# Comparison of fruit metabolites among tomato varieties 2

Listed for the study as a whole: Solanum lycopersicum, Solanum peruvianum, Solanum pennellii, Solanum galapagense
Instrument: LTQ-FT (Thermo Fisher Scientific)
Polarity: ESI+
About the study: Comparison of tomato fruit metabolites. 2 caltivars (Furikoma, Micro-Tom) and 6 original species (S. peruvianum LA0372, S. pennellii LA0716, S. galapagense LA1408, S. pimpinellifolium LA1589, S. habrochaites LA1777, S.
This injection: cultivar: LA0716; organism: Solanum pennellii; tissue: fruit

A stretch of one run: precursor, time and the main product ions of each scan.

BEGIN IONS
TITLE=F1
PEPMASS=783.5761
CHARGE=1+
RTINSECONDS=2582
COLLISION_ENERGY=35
409.4211 5
445.8123 10
472.0784 5
479.6720 5
502.3872 100
503.4031 54
520.1656 37
521.3837 25
545.6157 6
554.4839 23
575.4673 12
582.2972 12
642.7872 5
647.6508 5
678.3546 5
723.0200 16
743.5650 15
754.0838 11
765.2012 13
END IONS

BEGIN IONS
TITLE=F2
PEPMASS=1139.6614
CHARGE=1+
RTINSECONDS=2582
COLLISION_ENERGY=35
1081.5980 100
1121.5886 37
END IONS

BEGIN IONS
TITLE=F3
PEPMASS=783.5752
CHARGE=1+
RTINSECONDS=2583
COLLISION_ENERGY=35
377.2806 8
445.9810 5
447.5272 8
500.2517 16
502.4116 52
503.3583 100
519.9044 38
520.7234 39
521.6692 13
600.3278 14
611.6189 11
620.0660 6
642.3242 17
654.0286 17
667.7021 8
688.5434 8
705.4676 12
724.1500 19
755.8560 8
END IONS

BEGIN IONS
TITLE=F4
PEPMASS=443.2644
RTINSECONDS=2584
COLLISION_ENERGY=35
127.1285 36
182.9553 12
197.0624 45
201.0218 5
266.9377 12
271.1428 7
281.1034 6
285.1386 44
299.1470 16
336.7963 10
355.2467 100
361.8441 10
369.2417 8
399.2465 4
425.3534 4
END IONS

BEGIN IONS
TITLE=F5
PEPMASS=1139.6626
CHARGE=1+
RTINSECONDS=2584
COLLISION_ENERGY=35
1081.5403 100
1121.5298 37
END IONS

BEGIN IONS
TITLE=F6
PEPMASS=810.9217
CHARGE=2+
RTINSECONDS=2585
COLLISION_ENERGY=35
308.3500 5
456.4390 4
666.0650 21
679.8051 46
680.4825 42
722.5576 21
727.8044 9
736.3097 100
737.0362 90
788.1057 36
792.6983 7
793.6912 13
801.5943 6
994.5217 6
1065.4058 14
1066.4393 7
1164.4451 32
1165.4960 15
1221.5129 11
1222.5737 8
END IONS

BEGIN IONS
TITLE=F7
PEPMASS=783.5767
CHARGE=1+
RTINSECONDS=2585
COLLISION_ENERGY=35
395.1899 18
428.5105 9
472.1908 28
502.3483 68
503.3867 100
520.2683 70
521.4838 11
522.6214 10
523.3735 5
547.1486 15
599.6584 13
638.5428 20
642.0444 4
723.2364 31
746.2590 45
765.0093 5
765.7177 16
END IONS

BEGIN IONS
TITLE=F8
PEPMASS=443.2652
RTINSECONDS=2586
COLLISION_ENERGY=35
127.0772 29
131.0172 7
183.0562 14
197.0745 64
215.0086 8
267.1064 7
271.0310 13
285.1786 63
299.0662 7
336.8269 6
341.2241 8
355.2409 100
361.7555 4
369.1956 4
END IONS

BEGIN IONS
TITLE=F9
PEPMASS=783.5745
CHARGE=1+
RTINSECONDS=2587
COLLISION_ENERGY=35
329.1502 10
343.1351 14
403.1658 9
438.3167 9
443.5282 6
444.3884 5
502.3787 98
503.3398 61
520.3499 100
521.3102 14
558.4128 19
559.0229 88
598.4854 17
599.3213 14
600.6130 41
642.7523 26
671.5762 27
686.7825 8
694.4494 5
751.9497 13
765.5168 5
END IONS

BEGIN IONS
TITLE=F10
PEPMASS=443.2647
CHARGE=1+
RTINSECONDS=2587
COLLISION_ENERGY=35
127.0716 33
131.0962 10
183.1280 9
197.0540 80
267.1208 11
271.0722 4
285.0526 53
299.1102 4
336.8999 14
341.1344 5
355.2007 100
END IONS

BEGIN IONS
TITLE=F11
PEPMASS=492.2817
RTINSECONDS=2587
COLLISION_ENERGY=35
196.9160 5
285.1561 100
299.1174 78
372.2867 18
372.8951 64
386.1687 15
387.0006 90
456.8994 9
END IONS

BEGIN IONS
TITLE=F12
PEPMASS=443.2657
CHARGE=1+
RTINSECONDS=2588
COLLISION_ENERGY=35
127.0443 33
131.1432 7
196.9961 75
215.1352 8
267.0446 10
285.1365 54
299.1696 7
336.8095 12
341.2031 6
355.1093 100
END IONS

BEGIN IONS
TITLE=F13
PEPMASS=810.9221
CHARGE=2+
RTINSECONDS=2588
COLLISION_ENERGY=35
666.0637 16
680.1422 52
722.5751 15
727.6466 6
736.5687 100
737.4719 10
788.0978 17
793.1502 10
994.5043 4
1065.3982 8
1164.4902 18
1165.5608 11
1221.5173 7
1222.5884 5
END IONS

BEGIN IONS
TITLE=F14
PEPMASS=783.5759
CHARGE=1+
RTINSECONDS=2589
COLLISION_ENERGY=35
316.1591 19
373.1702 6
434.9072 7
464.7082 23
502.3421 32
503.5077 100
520.4223 61
521.3107 11
533.1815 8
548.6929 17
553.7002 12
600.3164 10
620.4836 6
621.7531 23
647.4915 5
671.4833 17
694.9948 15
723.3854 24
764.9683 16
765.8693 9
END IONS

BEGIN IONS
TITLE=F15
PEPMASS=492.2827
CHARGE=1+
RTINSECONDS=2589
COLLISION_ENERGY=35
196.9679 7
285.1602 91
299.1285 100
350.4200 5
351.7638 6
372.1533 6
372.8531 66
386.1747 16
386.9459 99
456.8767 15
END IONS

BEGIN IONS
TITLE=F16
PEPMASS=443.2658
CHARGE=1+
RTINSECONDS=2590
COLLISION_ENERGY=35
127.0973 37
131.0305 8
197.0906 95
215.0321 9
266.8698 9
285.2110 68
299.2101 9
336.9240 13
341.1931 8
355.1813 100
END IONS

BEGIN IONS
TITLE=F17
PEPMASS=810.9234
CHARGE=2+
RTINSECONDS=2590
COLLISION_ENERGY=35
308.2762 5
456.2673 5
666.0146 23
666.9658 5
680.0550 72
680.8654 8
722.7144 24
727.8614 9
736.2938 100
736.9619 93
788.1017 31
788.9150 7
793.5097 8
801.6891 4
994.4623 8
1065.3623 15
1066.4636 7
1164.5443 34
1165.5181 14
1166.4028 7
1221.5505 12
1222.5226 10
END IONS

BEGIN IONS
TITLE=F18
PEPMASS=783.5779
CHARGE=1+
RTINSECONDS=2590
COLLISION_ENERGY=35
258.2425 8
407.2623 8
427.2050 9
502.3974 100
503.4600 82
520.3701 63
521.4229 15
559.2128 18
567.5692 4
571.3401 6
582.8846 9
597.6046 12
621.1870 17
635.8210 5
638.4815 15
642.3716 19
653.1907 10
668.0748 13
708.5020 39
717.3208 5
765.1886 39
END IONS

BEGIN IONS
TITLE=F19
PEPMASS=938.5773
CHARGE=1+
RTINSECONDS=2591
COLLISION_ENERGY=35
321.9047 31
324.3505 62
495.1901 22
656.4455 24
659.4379 44
683.1901 45
708.7390 52
735.3828 100
763.3786 37
765.7655 9
810.9756 37
848.2872 21
866.4705 39
875.5275 32
911.6555 49
921.2895 28
END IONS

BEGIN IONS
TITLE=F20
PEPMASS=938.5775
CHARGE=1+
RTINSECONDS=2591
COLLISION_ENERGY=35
417.2133 37
430.9885 31
497.4706 81
627.6223 77
683.2800 99
686.3730 20
701.4256 100
726.5849 46
786.2890 30
868.2130 22
892.2358 73
900.2066 86
920.1866 36
END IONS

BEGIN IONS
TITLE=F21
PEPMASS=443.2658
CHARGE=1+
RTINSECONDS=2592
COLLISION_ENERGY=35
127.0577 33
131.1520 5
196.9849 77
215.0817 7
266.9877 8
285.1892 57
299.1719 7
336.9533 11
341.0422 11
355.1163 100
END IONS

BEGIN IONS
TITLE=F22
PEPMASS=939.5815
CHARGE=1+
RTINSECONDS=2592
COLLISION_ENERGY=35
516.2192 12
537.9290 12
557.8064 7
577.2362 6
583.2948 24
659.4280 100
661.1724 29
683.2575 82
684.1842 8
686.3027 29
809.6395 10
827.6843 9
893.1298 34
920.6077 6
END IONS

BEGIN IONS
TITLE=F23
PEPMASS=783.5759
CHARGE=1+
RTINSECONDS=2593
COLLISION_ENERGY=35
294.0589 7
313.3083 12
351.3444 28
397.4749 12
502.3429 93
503.4464 74
520.3879 100
521.3204 64
572.2725 10
600.6802 47
620.3244 32
622.6403 29
625.2672 22
641.4160 6
642.6147 68
686.6289 15
695.5416 18
726.5187 5
745.5740 13
747.4202 14
765.3036 17
765.9041 37
773.9921 46
END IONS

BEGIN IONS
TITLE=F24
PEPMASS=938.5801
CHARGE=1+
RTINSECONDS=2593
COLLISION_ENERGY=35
417.2232 8
473.3398 28
497.8307 9
519.4796 15
575.4997 21
583.1097 58
655.4338 11
657.6038 41
659.5292 8
667.5230 100
683.5333 26
776.6257 69
784.2193 29
824.2538 50
851.8287 42
867.3699 48
875.3555 11
885.2144 23
920.2763 17
END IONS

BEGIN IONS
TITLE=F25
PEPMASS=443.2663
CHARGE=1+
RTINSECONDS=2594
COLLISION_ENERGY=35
127.0679 37
131.0742 6
196.9419 72
215.0762 5
266.8574 9
285.0994 54
299.1883 17
336.9454 8
341.1461 20
355.2075 100
END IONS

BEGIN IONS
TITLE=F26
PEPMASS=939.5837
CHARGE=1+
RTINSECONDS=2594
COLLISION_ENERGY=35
322.9518 6
334.7463 6
521.2908 5
594.0539 6
657.8784 7
659.4982 64
683.3452 100
751.3962 4
777.1130 16
816.0893 19
873.2714 23
893.1125 5
922.5057 6
END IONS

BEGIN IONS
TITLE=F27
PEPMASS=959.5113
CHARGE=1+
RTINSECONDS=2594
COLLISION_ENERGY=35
329.3884 7
402.9875 5
497.4688 38
498.2283 4
519.4504 17
583.0143 18
597.0300 17
599.2799 19
609.0369 15
617.4248 100
636.1940 13
670.1392 12
679.5154 5
681.7099 20
772.6535 12
779.3516 4
939.0222 14
940.5151 32
END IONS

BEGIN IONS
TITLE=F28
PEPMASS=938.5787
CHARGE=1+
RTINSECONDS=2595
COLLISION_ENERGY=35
313.2303 22
400.4382 38
432.1277 23
531.2988 14
642.3467 55
655.6879 45
748.8613 100
798.6863 36
835.7110 22
902.3864 88
END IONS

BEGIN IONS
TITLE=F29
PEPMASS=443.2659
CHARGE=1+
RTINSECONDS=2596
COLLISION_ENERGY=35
127.1032 27
131.0361 7
197.0424 61
266.9578 15
285.1386 63
299.2182 28
341.3009 19
355.1170 100
356.9269 8
365.3255 5
392.2496 5
415.4982 8
END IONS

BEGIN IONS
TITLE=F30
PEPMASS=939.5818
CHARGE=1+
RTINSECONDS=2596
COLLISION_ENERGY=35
429.2914 4
520.9686 10
530.1306 11
617.4759 9
659.3824 96
664.5826 11
683.3810 100
684.8030 9
686.4488 4
716.1610 7
815.6973 9
873.5069 5
892.5800 10
921.3570 21
END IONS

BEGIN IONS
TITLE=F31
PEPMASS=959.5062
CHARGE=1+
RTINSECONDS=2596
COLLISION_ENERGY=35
337.3169 5
469.3198 7
483.4689 29
497.1969 13
498.2939 6
499.0973 7
547.5748 4
599.5718 32
617.4056 100
679.2884 8
728.4676 30
815.3657 8
829.3855 9
927.8241 12
930.6218 12
931.9141 9
940.3610 15
941.3992 7
END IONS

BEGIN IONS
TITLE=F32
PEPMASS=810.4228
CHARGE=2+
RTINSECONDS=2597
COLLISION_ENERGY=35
665.9999 21
679.8170 45
680.4673 39
722.5802 19
728.0152 8
736.3193 100
736.9437 95
788.1036 35
793.1601 13
794.0921 5
994.3399 7
1065.4651 14
1066.4816 6
1164.5464 29
1165.5166 16
1221.5095 13
1222.5421 5
END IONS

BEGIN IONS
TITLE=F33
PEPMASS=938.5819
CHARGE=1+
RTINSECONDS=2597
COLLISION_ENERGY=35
387.0844 9
417.0261 10
435.2399 27
442.3936 28
547.1898 19
642.4391 42
700.5158 23
757.4066 100
919.9005 24
END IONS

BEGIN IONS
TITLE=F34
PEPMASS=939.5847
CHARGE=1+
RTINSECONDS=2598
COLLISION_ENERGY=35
403.0092 6
412.1926 6
417.0693 5
521.4683 17
610.7192 49
643.4942 11
650.0843 24
651.4256 9
654.8110 19
659.2295 40
673.2893 5
683.0162 37
683.6278 100
697.0781 15
777.4850 14
810.2584 7
816.1367 8
857.7571 19
873.4608 6
899.6695 41
922.3867 14
END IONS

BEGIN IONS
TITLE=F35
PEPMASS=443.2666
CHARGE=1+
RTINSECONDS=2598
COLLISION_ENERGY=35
177.0991 7
182.8720 8
191.1598 25
197.0379 78
268.2881 5
271.0801 18
275.1907 7
285.1826 100
295.3278 6
299.2079 18
303.1782 4
311.0935 6
340.8268 24
355.1675 97
356.7527 10
361.8005 10
373.1878 6
397.1564 14
423.2166 5
425.0331 11
426.7529 10
END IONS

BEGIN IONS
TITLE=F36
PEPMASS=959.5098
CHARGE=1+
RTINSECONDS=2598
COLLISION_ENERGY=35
414.3801 58
457.2849 44
497.4066 28
555.1834 41
599.4178 66
608.8734 80
617.5433 100
667.9453 16
684.5411 29
724.6174 12
743.1115 17
821.8074 37
899.5015 38
913.7640 51
942.3762 52
END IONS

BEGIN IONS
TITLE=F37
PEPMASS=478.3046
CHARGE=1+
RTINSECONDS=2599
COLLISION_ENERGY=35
285.0611 100
299.1513 33
442.2201 27
442.9314 95
END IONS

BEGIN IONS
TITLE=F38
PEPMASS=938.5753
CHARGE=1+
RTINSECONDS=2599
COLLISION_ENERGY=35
416.1787 81
417.2838 17
628.3681 29
659.4844 47
660.4040 17
673.6163 100
686.4212 31
693.3832 58
760.3770 59
776.7825 43
864.5703 57
875.9658 73
902.6055 56
920.3978 20
END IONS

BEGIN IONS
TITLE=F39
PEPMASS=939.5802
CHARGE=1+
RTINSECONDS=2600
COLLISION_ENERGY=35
305.1168 39
365.3296 14
392.9233 11
497.5674 51
521.5363 42
627.3785 14
659.4153 100
660.5714 60
679.4449 12
683.6201 85
686.3953 42
696.6445 23
811.9941 63
851.2982 34
853.1216 39
876.4468 19
912.9828 23
921.4993 33
END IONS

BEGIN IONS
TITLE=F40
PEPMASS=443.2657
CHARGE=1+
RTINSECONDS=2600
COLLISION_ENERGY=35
127.0901 14
133.0295 4
135.0894 7
137.1044 6
191.0087 6
197.0233 35
206.9749 16
215.0651 15
247.2143 5
253.2039 5
271.1238 12
285.1914 46
299.1109 22
314.7975 4
322.9231 5
325.0768 8
336.9322 5
341.3743 43
353.1446 11
355.1234 100
369.2986 19
369.9696 6
397.3557 5
415.3569 7
425.3933 14
426.2164 17
428.2723 5
434.2969 7
END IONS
